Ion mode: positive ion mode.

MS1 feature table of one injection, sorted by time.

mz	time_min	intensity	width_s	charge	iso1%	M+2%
454.379	12.01	6.7e1	5	-	-	-
113.017	12.01	2.7e1	22	-	-	-
572.442	12.02	4.6e1	4	-	-	-
367.328	12.02	2.8e1	5	-	-	-
130.969	12.02	2.2e1	11	-	-	-
139.989	12.02	4.9e1	13	-	-	-
411.350	12.02	2.5e1	4	-	-	-
322.299	12.02	2.1e1	5	-	-	-
117.965	12.02	1.9e1	4	-	-	-
468.392	12.03	6.1e1	5	1	31	-
512.417	12.03	2.5e1	7	-	-	-
141.963	12.04	6.8e1	9	-	-	-
511.390	12.04	2.1e1	3	-	-	-
243.890	12.04	1.6e1	4	-	-	-
331.285	12.04	1.5e1	7	-	-	-
415.299	12.05	4.0e1	8	-	-	-
358.262	12.06	2.9e1	6	-	-	-
580.296	12.06	2.1e1	2	-	-	-
137.970	12.06	1.4e1	7	-	-	-
459.331	12.07	2.6e1	7	-	-	-
336.295	12.07	7.3e1	3	-	-	-
423.329	12.07	6.3e1	6	-	-	-
498.402	12.07	4.5e1	10	-	-	-
423.338	12.08	6.6e1	5	-	-	-
411.357	12.08	3.0e1	9	-	-	-
243.887	12.08	1.6e1	7	-	-	-
381.345	12.09	4.4e1	8	-	-	-
352.309	12.09	3.3e1	10	-	-	-
145.960	12.09	1.9e1	3	-	-	-
100.010	12.09	1.7e1	13	-	-	-
415.307	12.10	3.8e1	4	-	-	-
438.377	12.10	2.3e1	7	-	-	-
139.991	12.12	4.8e1	5	-	-	-
139.987	12.13	5.2e1	6	-	-	-
394.354	12.13	3.2e1	9	-	-	-
371.281	12.14	4.2e1	11	-	-	-
313.263	12.14	2.4e1	4	-	-	-
518.333	12.14	2.1e1	5	-	-	-
580.286	12.15	3.9e1	6	-	-	-
296.143	12.15	2.3e1	4	-	-	-
596.279	12.16	1.8e1	4	-	-	-
415.300	12.17	4.9e1	3	-	-	-
436.279	12.17	3.6e1	4	-	-	-
327.250	12.17	1.9e1	5	-	-	-
349.296	12.18	4.5e1	8	-	-	-
433.240	12.18	2.8e1	3	-	-	-
296.137	12.18	1.9e1	3	-	-	-
276.631	12.18	1.8e1	7	-	-	-
158.963	12.20	5.3e1	20	-	-	-
128.950	12.21	2.7e1	3	-	-	-
581.313	12.21	1.8e1	6	-	-	-
597.305	12.22	6.3e1	8	1	55	-
480.310	12.23	3.4e1	7	-	-	-
596.264	12.23	1.7e1	7	-	-	-
580.295	12.24	5.2e1	5	-	-	-
141.963	12.25	7.1e1	15	-	-	-
350.323	12.25	2.2e1	6	-	-	-
139.988	12.26	5.3e1	7	-	-	-
128.954	12.26	2.5e1	8	-	-	-
415.229	12.28	4.6e1	10	-	-	-
113.015	12.28	2.4e1	5	-	-	-
143.962	12.29	3.6e1	5	-	-	-
165.984	12.29	1.6e1	5	-	-	-
428.326	12.29	1.5e1	5	-	-	-
433.236	12.30	4.9e1	13	-	-	-
140.995	12.30	2.1e1	5	-	-	-
335.261	12.31	6.2e1	18	-	-	-
415.222	12.32	4.2e1	6	-	-	-
261.227	12.34	1.8e1	4	-	-	-
489.157	12.34	1.5e1	5	-	-	-
336.258	12.35	1.6e1	3	-	-	-
130.966	12.38	2.0e1	7	-	-	-
100.013	12.40	1.6e1	13	-	-	-
115.966	12.40	3.4e1	42	-	-	-
113.966	12.42	5.4e1	38	-	-	-
243.886	12.44	1.9e1	6	-	-	-
110.019	12.45	4.3e1	54	-	-	-
141.985	12.45	3.1e1	5	-	-	-
600.455	12.45	1.5e1	6	-	-	-
371.287	12.45	1.5e1	3	-	-	-
468.390	12.46	2.3e1	4	-	-	-
415.222	12.47	2.0e1	6	-	-	-
481.313	12.50	3.4e1	6	-	-	-
128.953	12.52	2.0e1	10	-	-	-
158.964	12.54	4.8e1	6	-	-	-
412.211	12.54	1.8e1	7	-	-	-
138.972	12.54	1.4e1	4	-	-	-
288.637	12.55	1.5e1	7	-	-	-
158.962	12.57	4.6e1	3	-	-	-
512.416	12.57	3.7e1	11	-	-	-
473.342	12.57	2.6e1	3	-	-	-
289.641	12.57	1.5e1	6	-	-	-
145.956	12.58	1.9e1	7	-	-	-
223.991	12.59	1.9e1	6	-	-	-
184.987	12.61	5.1e1	25	-	-	-
241.884	12.61	3.2e1	10	-	-	-
149.025	12.61	3.1e1	8	-	-	-
182.973	12.62	3.5e1	6	-	-	-
140.997	12.62	2.6e1	9	-	-	-
433.235	12.62	2.0e1	5	-	-	-
474.355	12.63	1.8e1	6	-	-	-
158.964	12.64	4.6e1	24	-	-	-
115.967	12.64	3.3e1	12	-	-	-
451.369	12.64	2.0e1	7	-	-	-
137.968	12.64	1.5e1	4	-	-	-
101.068	12.66	1.8e1	5	-	-	-
522.351	12.67	2.7e1	3	-	-	-
469.389	12.68	1.8e1	7	-	-	-
111.523	12.70	4.5e1	6	-	-	-
468.391	12.70	4.4e1	12	-	-	-
117.961	12.70	1.4e1	6	-	-	-
473.352	12.71	4.3e1	12	-	-	-
113.968	12.71	3.7e1	5	-	-	-
112.519	12.71	2.7e1	29	-	-	-
100.012	12.71	1.9e1	15	-	-	-
139.989	12.72	7.3e1	49	-	-	-
451.359	12.72	1.6e1	4	-	-	-
184.987	12.73	6.4e1	8	-	-	-
243.891	12.73	2.6e1	8	-	-	-
429.323	12.75	5.4e1	21	1	26	-
112.515	12.75	2.1e1	3	-	-	-
137.966	12.75	1.5e1	5	-	-	-
588.362	12.76	3.4e1	6	-	-	-
101.073	12.76	1.9e1	22	-	-	-
517.379	12.77	1.5e1	6	-	-	-
128.956	12.78	1.5e1	7	-	-	-
335.263	12.79	2.9e1	11	-	-	-
512.413	12.79	1.9e1	3	-	-	-
424.366	12.79	3.1e1	4	-	-	-
112.519	12.80	3.2e1	13	-	-	-
340.354	12.80	2.3e1	4	-	-	-
407.347	12.83	2.3e1	3	-	-	-
142.992	12.83	1.8e1	5	-	-	-
145.953	12.84	1.9e1	8	-	-	-
138.977	12.84	1.6e1	4	-	-	-
430.315	12.84	1.5e1	5	-	-	-
145.959	12.84	2.1e1	4	-	-	-
424.375	12.84	2.1e1	3	-	-	-
812.455	12.84	1.7e1	4	-	-	-
408.363	12.86	2.7e1	8	-	-	-
340.362	12.87	3.4e1	4	-	-	-
241.886	12.88	3.0e1	4	-	-	-
394.354	12.88	1.8e1	6	-	-	-
130.963	12.88	1.5e1	6	-	-	-
243.888	12.89	2.1e1	3	-	-	-
563.202	12.89	2.0e1	6	-	-	-
350.323	12.90	1.5e1	3	-	-	-
165.988	12.90	2.2e1	11	-	-	-
548.381	12.90	1.7e1	6	-	-	-
117.962	12.90	1.5e1	4	-	-	-
141.961	12.91	6.4e1	5	-	-	-
111.520	12.91	5.3e1	77	-	-	-
100.014	12.91	2.1e1	10	-	-	-
385.291	12.92	3.4e1	10	-	-	-
489.266	12.93	3.4e1	7	-	-	-
363.315	12.93	2.8e1	9	-	-	-
473.278	12.93	2.5e1	5	-	-	-
128.953	12.93	1.7e1	8	-	-	-
471.252	12.94	2.4e1	8	-	-	-
491.284	12.96	3.5e1	9	-	-	-
580.324	12.97	3.8e1	7	1	34	-
503.288	12.97	2.8e1	4	-	-	-
563.212	12.97	2.6e1	4	-	-	-
335.260	12.98	6.6e1	15	-	-	-
223.990	12.98	2.0e1	4	-	-	-
926.435	12.99	3.5e1	4	1	62	-
567.200	12.99	1.6e1	3	-	-	-
903.488	12.99	1.6e1	6	-	-	-
141.967	13.00	6.5e1	3	-	-	-
464.222	13.00	4.6e1	12	-	-	-
271.089	13.00	3.9e1	4	-	-	-
338.281	13.01	6.2e1	14	-	-	-
113.966	13.01	3.9e1	6	-	-	-
336.265	13.01	2.5e1	6	-	-	-
115.963	13.01	2.5e1	2	-	-	-
897.502	13.01	2.1e1	10	1	71	-
901.981	13.01	1.9e1	5	-	-	-
928.446	13.01	1.6e1	3	-	-	-
588.365	13.01	6.8e1	7	-	-	-
891.549	13.01	4.5e1	7	-	-	-
509.289	13.02	7.2e1	13	-	-	-
719.369	13.02	2.1e1	5	-	-	-
623.377	13.02	1.9e1	9	-	-	-
100.011	13.02	1.7e1	8	-	-	-
875.521	13.03	3.4e1	5	-	-	-
713.467	13.03	2.6e1	7	-	-	-
714.480	13.03	1.5e1	5	-	-	-
165.986	13.04	1.6e1	5	-	-	-
896.512	13.05	5.8e1	11	-	-	-
223.993	13.05	2.4e1	9	-	-	-
273.083	13.05	1.9e1	3	-	-	-
465.724	13.06	6.9e1	13	-	-	-
550.429	13.06	5.3e1	6	-	-	-
891.558	13.06	5.7e1	14	-	-	-
340.358	13.06	5.4e1	9	-	-	-
694.473	13.06	2.3e1	4	-	-	-
473.263	13.06	2.1e1	4	-	-	-
902.989	13.06	1.9e1	7	-	-	-
719.869	13.06	1.7e1	4	-	-	-
363.312	13.06	1.7e1	5	-	-	-
720.360	13.06	1.7e1	3	-	-	-
550.421	13.07	6.3e1	12	-	-	-
141.984	13.07	4.0e1	7	-	-	-
467.214	13.07	2.6e1	6	-	-	-
145.956	13.07	2.2e1	6	-	-	-
901.466	13.08	3.8e1	5	-	-	-
429.315	13.08	1.9e1	6	-	-	-
929.446	13.08	1.8e1	11	-	-	-
128.953	13.08	1.7e1	3	-	-	-
634.449	13.08	1.6e1	5	-	-	-
241.887	13.09	2.6e1	11	-	-	-
143.961	13.10	4.4e1	50	-	-	-
113.964	13.10	3.5e1	3	-	-	-
335.153	13.10	3.4e1	7	-	-	-
271.190	13.10	3.1e1	5	-	-	-
186.978	13.10	2.6e1	5	-	-	-
875.535	13.10	2.5e1	7	-	-	-
408.369	13.10	1.7e1	8	-	-	-
595.303	13.11	6.5e1	4	-	-	-
142.989	13.11	1.8e1	5	-	-	-
154.991	13.11	1.6e1	5	-	-	-
115.966	13.12	3.1e1	16	-	-	-
154.965	13.12	1.6e1	4	-	-	-
101.075	13.12	2.3e1	8	-	-	-
902.473	13.12	2.3e1	5	-	-	-
975.437	13.12	1.7e1	4	-	-	-
812.467	13.13	2.6e1	8	-	-	-
353.269	13.14	5.2e1	4	1	23	-
158.964	13.14	3.9e1	23	-	-	-
467.231	13.16	1.7e1	2	-	-	-
140.995	13.17	3.4e1	17	-	-	-
442.342	13.17	1.6e1	3	-	-	-
139.989	13.19	7.4e1	20	-	-	-
184.985	13.19	5.7e1	5	-	-	-
113.966	13.19	3.1e1	7	-	-	-
128.956	13.20	1.5e1	3	-	-	-
417.249	13.21	7.3e1	5	-	-	-
165.988	13.22	2.3e1	6	-	-	-
142.992	13.22	2.2e1	5	-	-	-
340.361	13.23	5.0e1	10	-	-	-
112.518	13.23	3.5e1	43	-	-	-
418.250	13.24	2.9e1	12	-	-	-
243.883	13.24	2.7e1	7	-	-	-
125.966	13.26	1.8e1	9	-	-	-
338.279	13.27	6.3e1	16	-	-	-
184.989	13.27	5.5e1	6	-	-	-
245.885	13.27	2.1e1	5	-	-	-
492.171	13.27	1.9e1	7	-	-	-
435.252	13.28	6.4e1	9	-	-	-
143.962	13.28	6.1e1	11	-	-	-
263.245	13.28	3.7e1	6	-	-	-
457.233	13.28	3.5e1	7	-	-	-
493.166	13.29	2.6e1	8	-	-	-
186.979	13.30	3.5e1	4	-	-	-
489.164	13.30	2.0e1	8	-	-	-
145.957	13.33	2.6e1	8	-	-	-
487.365	13.33	2.3e1	5	-	-	-
241.887	13.34	4.1e1	12	-	-	-
140.996	13.34	3.9e1	5	-	-	-
113.966	13.35	2.8e1	7	-	-	-
165.984	13.36	2.0e1	9	-	-	-
184.986	13.37	5.6e1	8	-	-	-
101.074	13.37	1.7e1	6	-	-	-
158.962	13.39	2.2e1	4	-	-	-
115.966	13.39	3.1e1	22	-	-	-
335.270	13.40	2.0e1	4	-	-	-
487.356	13.40	1.9e1	7	-	-	-
243.888	13.41	3.3e1	11	-	-	-
336.328	13.44	3.3e1	5	-	-	-
100.011	13.45	1.9e1	7	-	-	-
492.279	13.45	1.8e1	5	-	-	-
245.882	13.45	1.6e1	5	-	-	-
141.985	13.47	3.4e1	8	-	-	-
113.965	13.47	2.8e1	12	-	-	-
263.233	13.47	2.6e1	2	-	-	-
526.439	13.48	1.8e1	5	-	-	-
256.923	13.48	1.4e1	4	-	-	-
487.368	13.49	2.0e1	5	-	-	-
524.372	13.49	1.9e1	7	-	-	-
128.954	13.49	1.6e1	6	-	-	-
505.255	13.50	6.3e1	5	-	-	-
270.096	13.50	4.2e1	6	-	-	-
540.208	13.50	2.2e1	6	-	-	-
509.288	13.50	4.6e1	8	-	-	-
142.988	13.50	1.9e1	8	-	-	-
241.887	13.51	2.8e1	5	-	-	-
165.988	13.51	1.8e1	6	-	-	-
156.995	13.51	1.4e1	5	-	-	-
448.266	13.53	3.4e1	5	-	-	-
101.009	13.53	1.5e1	9	-	-	-
141.964	13.54	3.9e1	7	-	-	-
182.967	13.54	3.6e1	7	-	-	-
464.213	13.54	2.5e1	7	2	32	-
158.964	13.54	2.4e1	6	-	-	-
541.200	13.55	4.8e1	3	-	-	-
464.213	13.55	2.5e1	7	2	32	-
888.537	13.56	1.7e1	6	-	-	-
141.001	13.57	3.0e1	6	-	-	-
542.191	13.57	1.8e1	5	-	-	-
639.132	13.57	1.5e1	4	-	-	-
145.961	13.58	1.9e1	6	-	-	-
291.116	13.58	1.5e1	7	-	-	-
336.327	13.59	2.8e1	4	-	-	-
443.336	13.60	2.4e1	10	-	-	-
537.189	13.61	3.5e1	4	-	-	-
509.295	13.61	6.3e1	13	-	-	-
541.190	13.61	6.0e1	14	-	-	-
473.269	13.62	6.7e1	18	-	-	-
509.285	13.62	5.8e1	7	-	-	-
484.275	13.62	3.0e1	9	-	-	-
536.196	13.62	2.6e1	7	-	-	-
271.094	13.64	4.0e1	10	-	-	-
512.219	13.64	1.8e1	4	-	-	-
489.199	13.64	1.5e1	6	-	-	-
448.258	13.65	4.6e1	12	1	22	-
270.097	13.66	7.6e1	14	2	25	-
290.611	13.66	4.6e1	13	-	-	-
537.196	13.66	4.2e1	11	-	-	-
474.286	13.66	1.8e1	6	-	-	-
531.263	13.66	1.9e1	8	-	-	-
448.251	13.67	3.4e1	6	-	-	-
466.270	13.68	6.2e1	10	1	20	-
223.985	13.68	2.0e1	5	-	-	-
140.997	13.69	4.1e1	17	-	-	-
269.095	13.69	2.1e1	5	-	-	-
639.126	13.70	2.3e1	6	-	-	-
1021.488	13.70	2.0e1	8	-	-	-
965.541	13.71	5.3e1	9	-	-	-
182.967	13.71	3.3e1	4	-	-	-
271.099	13.71	3.2e1	5	-	-	-
302.983	13.72	7.1e1	19	-	-	-
270.100	13.72	6.9e1	4	-	-	-
917.517	13.72	2.8e1	11	-	-	-
435.258	13.72	2.3e1	8	-	-	-
277.221	13.72	6.4e1	6	-	-	-
580.223	13.72	1.9e1	5	-	-	-
223.993	13.72	1.9e1	3	-	-	-
333.143	13.73	3.1e1	5	-	-	-
966.551	13.73	2.9e1	6	-	-	-
482.331	13.73	2.6e1	3	-	-	-
511.224	13.73	1.9e1	4	-	-	-
113.015	13.74	4.1e1	25	-	-	-
263.240	13.75	3.5e1	14	-	-	-
546.381	13.75	1.9e1	2	-	-	-
158.963	13.76	2.1e1	12	-	-	-
608.248	13.76	1.6e1	4	-	-	-
545.385	13.77	4.8e1	8	-	-	-
115.968	13.77	3.2e1	5	-	-	-
399.308	13.78	2.2e1	7	-	-	-
526.406	13.78	2.1e1	3	-	-	-
142.990	13.78	2.0e1	7	-	-	-
512.423	13.78	2.0e1	3	-	-	-
263.236	13.80	3.5e1	17	-	-	-
418.251	13.80	2.3e1	7	-	-	-
452.396	13.81	1.9e1	7	-	-	-
468.384	13.81	1.6e1	5	-	-	-
525.372	13.82	5.0e1	4	-	-	-
110.017	13.83	2.2e1	5	-	-	-
141.982	13.84	4.7e1	5	-	-	-
302.974	13.84	2.2e1	3	-	-	-
394.357	13.84	1.5e1	5	-	-	-
223.989	13.87	2.5e1	4	-	-	-
408.369	13.88	2.5e1	6	1	20	-
364.349	13.89	2.0e1	7	-	-	-
466.416	13.89	1.6e1	5	-	-	-
145.955	13.90	3.3e1	7	-	-	-
115.966	13.90	2.8e1	5	-	-	-
112.521	13.91	2.8e1	6	-	-	-
417.246	13.92	7.2e1	3	-	-	-
141.961	13.92	4.0e1	7	-	-	-
241.881	13.92	3.0e1	5	-	-	-
165.986	13.92	2.3e1	6	-	-	-
144.983	13.92	2.3e1	3	-	-	-
182.971	13.93	4.7e1	6	-	-	-
110.019	13.93	3.1e1	24	-	-	-
158.965	13.94	1.9e1	6	-	-	-
143.961	13.94	6.7e1	34	-	-	-
184.985	13.94	6.3e1	15	-	-	-
746.551	13.95	1.8e1	4	-	-	-
113.017	13.96	3.8e1	23	-	-	-
142.991	13.97	2.4e1	5	-	-	-
115.968	13.98	3.9e1	4	-	-	-
141.984	13.98	3.3e1	7	-	-	-
100.012	13.99	2.7e1	25	-	-	-
243.889	13.99	4.8e1	13	-	-	-
182.967	13.99	4.1e1	5	-	-	-
165.991	13.99	3.1e1	14	-	-	-
111.521	14.00	6.9e1	47	-	-	-
600.409	14.00	2.3e1	5	-	-	-
550.396	14.01	2.6e1	4	-	-	-
241.892	14.01	2.3e1	7	-	-	-
186.980	14.02	4.0e1	27	-	-	-
158.961	14.03	2.1e1	4	-	-	-
256.914	14.04	1.5e1	5	-	-	-
184.986	14.05	6.7e1	12	-	-	-
117.963	14.05	1.9e1	4	-	-	-
243.886	14.05	4.4e1	4	-	-	-
144.983	14.06	2.1e1	4	-	-	-
491.174	14.06	1.9e1	5	-	-	-
165.985	14.06	1.7e1	3	-	-	-
